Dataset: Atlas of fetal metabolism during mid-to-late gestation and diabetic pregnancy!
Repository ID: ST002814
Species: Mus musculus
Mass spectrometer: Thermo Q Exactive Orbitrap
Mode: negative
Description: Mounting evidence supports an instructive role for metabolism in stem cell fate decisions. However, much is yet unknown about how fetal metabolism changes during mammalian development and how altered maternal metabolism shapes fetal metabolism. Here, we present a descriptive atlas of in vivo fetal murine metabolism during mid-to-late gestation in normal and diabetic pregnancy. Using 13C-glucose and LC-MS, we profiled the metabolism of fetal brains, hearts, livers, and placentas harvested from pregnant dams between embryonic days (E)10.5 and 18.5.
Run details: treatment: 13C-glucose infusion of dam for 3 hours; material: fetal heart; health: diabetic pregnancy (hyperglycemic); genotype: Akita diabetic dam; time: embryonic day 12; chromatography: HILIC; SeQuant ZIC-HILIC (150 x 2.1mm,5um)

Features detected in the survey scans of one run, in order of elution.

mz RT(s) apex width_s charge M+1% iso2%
154.0497 316 1.6e4 29 - - -
344.0744 319 1.1e5 13 - - -
346.0903 319 8.7e4 16 - - -
355.0544 319 8.4e4 16 - - -
389.0851 319 7.3e4 19 - - -
403.1117 319 6.8e4 13 - - -
337.0438 319 5.3e4 25 - - -
422.1427 319 4.8e4 41 - - -
158.0447 319 4.4e4 28 - - -
339.0596 319 3.3e4 13 - - -
621.2120 319 3.1e4 44 - - -
126.9859 319 2.7e4 22 - - -
114.9568 319 2.0e4 201 - - -
236.1734 319 1.6e4 29 - - -
392.0784 319 1.5e4 13 - - -
231.0868 319 1.5e4 16 - - -
303.0109 322 2.9e5 41 - - -
325.0358 322 2.4e5 19 - - -
80.9729 322 2.1e5 13 - - -
102.0183 322 1.2e5 28 - - -
199.0517 322 8.9e4 25 - - -
399.1169 322 7.2e4 22 - - -
437.0397 322 6.8e4 31 - - -
137.0343 322 6.3e4 34 - - -
163.0601 322 5.8e4 53 - - -
229.1073 322 3.5e4 44 - - -
537.0876 322 3.4e4 16 - - -
437.1685 322 3.2e4 41 - - -
297.0143 322 2.7e4 34 - - -
358.0906 322 2.6e4 19 - - -
96.9835 322 2.5e4 133 - - -
716.2053 322 2.4e4 13 - - -
166.0649 322 2.3e4 219 - - -
262.0139 322 2.1e4 13 - - -
239.0168 322 2.1e4 28 - - -
603.0150 322 1.7e4 31 - - -
171.0190 322 1.6e4 50 - - -
384.1057 322 1.6e4 28 - - -
199.1441 322 1.5e4 50 - - -
442.1229 322 1.4e4 25 - - -
569.1639 322 1.4e4 25 - - -
221.1813 322 1.3e4 44 - - -
199.0084 325 2.8e5 34 - - -
242.0777 325 2.6e5 28 1 11 -
503.0553 325 2.2e5 28 - - -
75.0074 325 2.1e5 34 - - -
406.0712 325 1.8e5 19 - - -
198.9616 325 1.7e5 16 - - -
399.1093 325 1.6e5 22 - - -
399.1683 325 1.6e5 25 1 15 -
225.0333 325 1.5e5 34 - - -
323.0202 325 1.1e5 28 - - -
199.1102 325 1.1e5 16 - - -
399.0016 325 9.4e4 22 - - -
632.1499 325 9.0e4 34 - - -
259.1296 325 8.8e4 31 - - -
199.0774 325 8.3e4 34 - - -
629.0944 325 8.2e4 25 - - -
99.7709 325 6.8e4 22 - - -
199.0114 325 6.6e4 34 - - -
398.9748 325 6.2e4 13 - - -
398.8692 325 5.9e4 19 - - -
203.0298 325 5.6e4 22 - - -
502.0590 325 5.1e4 25 - - -
352.0469 325 4.1e4 16 - - -
438.1378 325 4.0e4 28 - - -
277.0146 325 3.8e4 31 - - -
215.0090 325 3.1e4 238 - - -
399.1953 325 2.6e4 19 - - -
634.2040 325 2.6e4 22 - - -
393.1161 325 2.4e4 31 - - -
203.0551 325 2.3e4 44 - - -
235.1207 325 2.2e4 185 - - -
94.9815 325 2.2e4 44 - - -
200.0021 325 2.1e4 124 - - -
628.0975 325 2.0e4 25 - - -
371.0417 325 1.9e4 22 - - -
193.1071 325 1.9e4 130 - - -
79.9650 325 1.9e4 19 - - -
843.2399 325 1.6e4 16 - - -
610.1693 328 2.7e5 25 1 20 -
434.1592 328 1.3e5 28 1 18 -
607.1124 328 1.3e5 22 1 17 -
599.1264 328 1.3e5 19 1 18 -
821.1534 328 1.1e5 19 - - -
78.9572 328 9.0e4 28 - - -
459.0488 328 8.4e4 19 - - -
637.0813 328 8.1e4 22 - - -
843.1350 328 7.7e4 22 - - -
425.0785 328 6.7e4 22 - - -
810.2142 328 5.8e4 19 - - -
99.0069 328 3.7e4 16 - - -
511.0413 328 3.6e4 28 - - -
837.1206 328 3.3e4 13 - - -
659.0624 328 3.1e4 22 - - -
606.1159 328 3.0e4 13 - - -
278.0699 328 2.9e4 19 - - -
581.0322 328 2.8e4 31 - - -
387.1059 328 2.7e4 16 - - -
865.1157 328 2.5e4 16 - - -
261.1492 328 1.8e4 88 - - -
72.9683 328 1.4e4 28 - - -
399.0535 332 2.2e5 25 - - -
187.0601 332 1.2e5 34 - - -
146.0810 332 6.6e4 31 - - -
254.9948 332 5.8e4 41 - - -
293.1140 332 5.1e4 28 - - -
164.0918 332 3.4e4 25 - - -
433.0199 332 3.1e4 12 - - -
184.9516 332 3.1e4 260 - - -
829.1387 332 3.1e4 16 - - -
182.9784 332 3.0e4 44 - - -
317.0178 332 2.9e4 12 - - -
821.2568 332 2.7e4 22 - - -
485.0452 332 2.5e4 22 - - -
618.1547 332 2.3e4 22 - - -
143.0113 332 2.2e4 28 - - -
161.0079 332 2.2e4 22 - - -
615.0154 332 2.0e4 28 - - -
665.0716 332 1.8e4 16 - - -
198.8126 332 1.8e4 25 - - -
202.5315 332 1.8e4 12 - - -
510.0448 332 1.6e4 22 - - -
357.0700 332 1.6e4 22 - - -
298.9626 335 1.5e5 31 - - -
85.0281 335 1.4e5 41 - - -
643.0906 335 1.0e5 31 1 22 -
632.1722 335 8.4e4 131 1 45 -
832.1963 335 7.7e4 28 1 27 -
199.0589 335 6.8e4 41 - - -
191.0093 335 5.3e4 19 - - -
315.0023 335 4.7e4 16 - - -
398.0534 335 4.2e4 19 - - -
854.1776 335 3.2e4 25 - - -
504.0582 335 3.2e4 22 - - -
180.0324 335 2.2e4 28 - - -
113.0342 335 2.2e4 25 - - -
261.0056 335 2.1e4 12 - - -
510.1498 335 2.0e4 15 - - -
172.9974 335 2.0e4 34 - - -
654.1329 335 2.0e4 19 - - -
171.0652 338 2.8e5 34 1 11 -
265.0092 338 1.3e5 44 - - -
443.0457 338 1.1e5 34 1 17 -
99.0073 338 7.9e4 25 - - -
429.0493 338 6.0e4 34 - - -
157.0243 338 4.1e4 41 - - -
338.0313 338 4.0e4 16 - - -
391.0319 338 3.9e4 12 - - -
217.1075 338 3.3e4 54 - - -
413.0457 338 3.1e4 22 - - -
305.0014 338 2.4e4 41 - - -
465.0272 338 2.0e4 31 - - -
402.1067 338 1.9e4 15 - - -
296.2590 338 1.8e4 92 - - -
125.0959 338 1.7e4 18 - - -
312.1718 338 1.7e4 48 - - -
630.0978 338 1.7e4 19 - - -
238.0933 338 1.6e4 12 - - -
190.0710 338 1.4e4 28 - - -
100.0027 338 1.3e4 22 - - -
576.1621 341 1.2e5 22 - - -
236.9929 341 7.5e4 41 - - -
190.9881 341 5.0e4 15 - - -
373.1008 341 3.9e4 12 - - -
379.9919 341 2.7e4 28 - - -
116.0662 341 2.4e4 15 - - -
459.0208 341 1.9e4 31 - - -
190.9997 341 1.8e4 12 - - -
171.0287 341 1.7e4 67 - - -
648.1247 341 1.2e4 25 - - -
433.1221 344 2.1e5 19 1 20 9
380.9881 344 1.0e5 28 - - -
388.0807 344 9.7e4 31 - - -
233.0773 344 7.5e4 31 - - -
420.1269 344 6.1e4 28 - - -
128.0704 344 5.9e4 28 - - -
93.0439 344 5.3e4 22 - - -
150.0408 344 4.6e4 28 - - -
191.0101 344 3.5e4 28 - - -
435.0886 344 2.4e4 22 - - -
514.0980 344 2.3e4 41 - - -
324.9928 344 2.2e4 44 - - -
276.9857 344 2.0e4 15 - - -
185.1538 344 1.8e4 74 - - -
208.0276 344 1.6e4 19 - - -
250.1444 344 1.4e4 19 - - -
85.0030 344 1.3e4 35 - - -
215.0552 347 9.7e4 29 - - -
152.9946 347 9.1e4 28 - - -
182.9551 347 8.1e4 79 - - -
450.9795 347 7.8e4 25 - - -
198.9630 347 7.5e4 35 - - -
261.0118 347 7.1e4 47 - - -
152.5334 347 6.2e4 31 - - -
199.1133 347 5.2e4 28 - - -
182.8974 347 5.1e4 26 - - -
351.0709 347 3.8e4 19 - - -
143.0450 347 3.7e4 35 - - -
326.9834 347 3.4e4 19 - - -
379.1005 347 2.9e4 22 - - -
94.9916 347 2.9e4 187 - - -
432.1067 347 2.8e4 28 - - -
286.9912 347 2.4e4 44 - - -
190.9488 347 2.4e4 28 - - -
267.0508 347 2.4e4 25 - - -
598.1440 347 2.3e4 13 - - -
392.1322 347 2.2e4 13 - - -
349.0902 347 2.2e4 22 - - -
279.0982 347 2.2e4 41 - - -
364.9843 347 2.1e4 16 - - -
245.0662 347 2.0e4 31 - - -
454.0887 347 1.6e4 13 - - -
124.0061 350 2.6e5 32 - - -
137.9854 350 2.2e5 28 - - -
480.1395 350 1.7e5 25 1 15 -
372.9702 350 1.5e5 22 1 15 -
293.9967 350 8.2e4 28 - - -
398.0995 350 5.5e4 19 - - -
184.9669 350 4.8e4 13 - - -
371.9739 350 4.5e4 19 - - -
296.0730 350 3.1e4 19 - - -
231.1231 350 2.8e4 32 - - -
230.0099 350 2.6e4 13 - - -
114.0500 350 2.5e4 13 - - -
111.0075 350 1.9e4 47 - - -
213.0011 350 1.8e4 22 - - -
164.9539 350 1.6e4 114 - - -
239.5661 353 1.2e5 25 2 18 -
189.0757 353 7.7e4 85 - - -
151.0249 353 6.1e4 35 - - -
165.0757 353 4.9e4 32 - - -
185.0559 353 4.4e4 26 - - -
377.1408 353 4.0e4 29 - - -
182.9302 353 3.8e4 70 - - -
131.0701 353 2.7e4 54 - - -
502.1214 353 2.5e4 13 - - -
166.0475 353 2.0e4 32 - - -
220.0820 353 1.8e4 35 - - -
148.0604 353 1.5e4 51 - - -
402.9700 353 1.3e4 25 - - -
171.0191 353 1.3e4 23 - - -
122.9744 356 2.5e5 63 - - -
140.9850 356 1.7e5 32 - - -
206.0459 356 1.4e5 29 - - -
250.0362 356 1.1e5 32 - - -
784.1487 356 1.1e5 26 1 30 -
235.9530 356 5.6e4 23 - - -
114.0590 356 4.1e4 19 - - -
258.9206 356 4.1e4 22 - - -
114.0515 356 3.9e4 19 - - -
276.9312 356 3.7e4 22 - - -
154.0473 356 3.7e4 19 - - -
238.0303 356 3.5e4 13 - - -
188.0232 356 3.2e4 13 - - -
336.8979 356 3.2e4 19 - - -
114.0224 356 2.9e4 26 - - -
134.9718 356 2.7e4 16 - - -
302.1353 356 2.6e4 26 - - -
183.0305 356 2.6e4 55 - - -
290.0289 356 2.5e4 29 - - -
298.9131 356 2.3e4 16 - - -
188.9382 356 2.2e4 23 - - -
253.9955 356 2.2e4 13 - - -
225.0545 356 2.0e4 29 - - -
363.1193 356 2.0e4 13 - - -
455.0963 356 2.0e4 13 - - -
272.0184 356 1.9e4 16 - - -
115.0518 356 1.8e4 16 - - -
179.0341 360 2.1e5 29 - - -
168.0768 360 1.5e5 26 - - -
420.1440 360 1.2e5 32 1 17 -
192.0868 360 1.1e5 29 - - -
187.1078 360 7.7e4 26 - - -
194.9049 360 4.7e4 23 - - -
139.0058 360 3.7e4 41 - - -
391.5708 360 3.3e4 32 - - -
215.0465 360 3.1e4 38 - - -
173.9566 360 2.7e4 52 - - -
140.9769 360 2.4e4 58 - - -
343.0628 360 2.4e4 42 - - -
406.9016 360 2.3e4 23 - - -
166.0459 360 2.2e4 32 - - -
206.0658 360 2.1e4 16 - - -
174.9536 360 2.0e4 45 - - -
310.1293 360 2.0e4 64 - - -
404.1128 360 1.9e4 16 - - -
233.1024 360 1.9e4 32 - - -
194.9392 360 1.8e4 16 - - -
166.9563 360 1.7e4 22 - - -
171.0402 360 1.6e4 29 - - -
170.9958 363 2.0e5 154 - - -
132.0290 363 1.8e5 39 1 9 -
354.0313 363 1.0e5 16 - - -
173.0556 363 1.0e5 48 - - -
192.0503 363 9.1e4 22 - - -
177.0396 363 8.0e4 39 - - -
242.0413 363 7.5e4 19 - - -
114.0680 363 7.3e4 26 - - -
282.0840 363 6.1e4 26 - - -
413.1357 363 5.8e4 19 - - -
175.0715 363 5.0e4 26 - - -
154.9461 363 4.7e4 26 - - -
180.0588 363 4.6e4 16 - - -
218.0218 363 3.9e4 19 - - -
114.0425 363 3.6e4 29 - - -
152.0202 363 3.6e4 22 - - -
242.1028 363 3.0e4 198 - - -
114.0583 363 2.9e4 19 - - -
243.0869 363 2.8e4 86 - - -
341.2187 363 2.5e4 22 - - -
226.0384 363 2.4e4 13 - - -
254.0335 363 2.0e4 13 - - -
246.1091 363 1.7e4 16 - - -
264.1085 363 1.6e4 26 - - -
391.1539 366 2.8e5 19 1 17 -
383.1218 366 1.5e5 13 1 19 -
88.0390 366 1.0e5 23 - - -
131.0449 366 9.7e4 23 - - -
215.0917 366 8.8e4 29 - - -
300.0390 366 8.3e4 48 - - -
212.0226 366 7.7e4 19 - - -
302.0171 366 6.7e4 26 - - -
116.9272 366 5.7e4 29 - - -
185.0807 366 5.6e4 36 - - -
171.0765 366 5.0e4 32 - - -
154.0245 366 4.0e4 32 - - -
222.0435 366 3.6e4 23 - - -
200.0226 366 3.2e4 16 - - -
320.0789 366 3.1e4 13 - - -
374.1022 366 2.9e4 32 - - -
218.0299 366 2.7e4 32 - - -
379.1170 366 2.6e4 13 - - -
358.1074 366 2.3e4 29 - - -
278.1047 366 2.1e4 13 - - -
247.0819 366 2.0e4 26 - - -
273.0760 366 1.9e4 23 - - -
386.1814 366 1.7e4 19 - - -
258.1820 366 1.6e4 16 - - -
127.0501 366 1.5e4 32 - - -
129.9990 366 1.5e4 39 - - -
100.0391 366 1.5e4 26 - - -
297.2429 366 1.2e4 29 - - -
270.0650 369 2.8e5 23 - - -
128.0089 369 1.8e5 26 - - -
224.0396 369 9.0e4 23 - - -
363.1532 369 7.6e4 20 - - -
162.0217 369 6.9e4 23 - - -
249.1259 369 5.1e4 16 - - -
361.1739 369 4.4e4 20 - - -
180.0326 369 3.7e4 20 - - -
205.0819 369 3.7e4 26 - - -
280.1205 369 3.2e4 16 - - -
141.0656 369 3.2e4 29 - - -
552.2583 369 3.1e4 20 - - -
304.0798 369 2.9e4 19 - - -
105.9346 369 2.4e4 130 - - -
244.1185 369 2.4e4 48 - - -
326.0618 369 2.3e4 13 - - -
155.0337 369 2.2e4 23 - - -
70.0285 369 1.9e4 13 - - -
242.1141 369 1.7e4 20 - - -
195.0502 369 1.7e4 26 - - -
362.1355 369 1.7e4 39 - - -
176.0231 369 1.6e4 13 - - -
409.1618 369 1.2e4 23 - - -
252.1084 373 2.6e5 20 1 13 -
229.0475 373 1.4e5 23 - - -
339.1916 373 9.5e4 20 - - -
159.0764 373 6.4e4 23 - - -
360.1423 373 5.6e4 23 - - -
118.0496 373 5.6e4 39 - - -
155.0199 373 5.4e4 19 - - -
502.2762 373 5.3e4 19 - - -
277.0859 373 4.4e4 20 - - -
500.2968 373 4.2e4 13 - - -
184.9343 373 3.2e4 76 - - -
201.0870 373 2.9e4 23 - - -
524.2578 373 2.7e4 13 - - -
114.0184 373 2.5e4 36 - - -
166.0168 373 2.3e4 39 - - -
170.0812 373 2.0e4 130 - - -
163.0389 373 1.9e4 20 - - -
272.0611 373 1.7e4 13 - - -
180.0408 373 1.7e4 16 - - -
160.0967 376 8.8e4 26 - - -
203.1029 376 8.7e4 26 - - -
263.0929 376 8.3e4 16 - - -
205.0708 376 7.0e4 29 - - -
348.0864 376 6.4e4 23 - - -
146.0810 376 6.2e4 29 - - -
145.0606 376 5.5e4 26 - - -
295.0836 376 5.4e4 19 - - -
199.1080 376 5.2e4 19 - - -
183.0263 376 4.6e4 26 - - -
167.0120 376 4.6e4 23 - - -
362.0772 376 3.5e4 23 - - -
344.1323 376 3.0e4 19 - - -
268.1030 376 2.8e4 16 - - -
436.1218 376 2.7e4 19 - - -
